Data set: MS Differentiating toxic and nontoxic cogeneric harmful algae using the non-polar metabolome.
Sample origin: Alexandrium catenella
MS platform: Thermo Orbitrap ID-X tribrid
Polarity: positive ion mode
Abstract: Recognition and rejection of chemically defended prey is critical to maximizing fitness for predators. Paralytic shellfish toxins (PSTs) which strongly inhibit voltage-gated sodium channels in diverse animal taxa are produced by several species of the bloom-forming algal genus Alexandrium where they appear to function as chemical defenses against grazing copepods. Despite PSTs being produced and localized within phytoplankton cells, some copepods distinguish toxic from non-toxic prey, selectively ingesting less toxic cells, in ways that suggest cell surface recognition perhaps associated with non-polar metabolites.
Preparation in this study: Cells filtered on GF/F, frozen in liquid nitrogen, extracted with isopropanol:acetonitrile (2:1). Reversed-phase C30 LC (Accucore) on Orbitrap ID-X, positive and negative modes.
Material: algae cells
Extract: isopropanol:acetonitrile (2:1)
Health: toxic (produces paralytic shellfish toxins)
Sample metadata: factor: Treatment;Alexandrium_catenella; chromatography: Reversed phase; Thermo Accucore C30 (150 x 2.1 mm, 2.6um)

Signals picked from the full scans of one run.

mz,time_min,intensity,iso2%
413.266,9.20,1.8e6,4
301.141,9.20,6.1e5,-
393.298,9.20,4.2e5,-
756.666,9.23,1.3e6,17
931.850,9.23,7.1e5,-
980.864,9.23,7.0e5,-
1249.011,9.23,4.1e5,-
954.849,9.24,1.3e6,23
909.788,9.25,3.5e6,17
932.864,9.25,1.3e6,-
1618.453,9.26,5.5e5,-
988.927,9.27,3.1e6,24
1098.963,9.27,8.8e5,-
1770.572,9.27,8.1e5,67
1201.011,9.27,6.4e5,37
1765.617,9.28,3.8e6,86
885.779,9.28,2.9e6,-
920.864,9.28,1.3e6,-
928.833,9.28,1.0e6,-
1269.094,9.28,1.0e6,42
978.848,9.28,9.8e5,-
951.760,9.28,8.4e5,-
1251.026,9.28,7.2e5,35
977.924,9.28,4.3e5,-
173.448,9.28,4.3e5,-
919.845,9.29,5.8e5,-
886.272,9.29,3.8e5,-
1744.556,9.30,4.2e6,73
934.880,9.30,2.4e6,-
1080.895,9.30,1.8e6,42
579.535,9.30,1.3e6,-
577.519,9.30,9.4e5,-
605.550,9.30,8.2e5,-
1022.932,9.30,4.1e5,-
1125.974,9.30,3.9e5,-
922.880,9.30,2.0e6,27
1713.585,9.30,2.0e6,78
910.822,9.30,1.2e6,26
851.790,9.30,9.1e5,-
1030.880,9.30,8.9e5,-
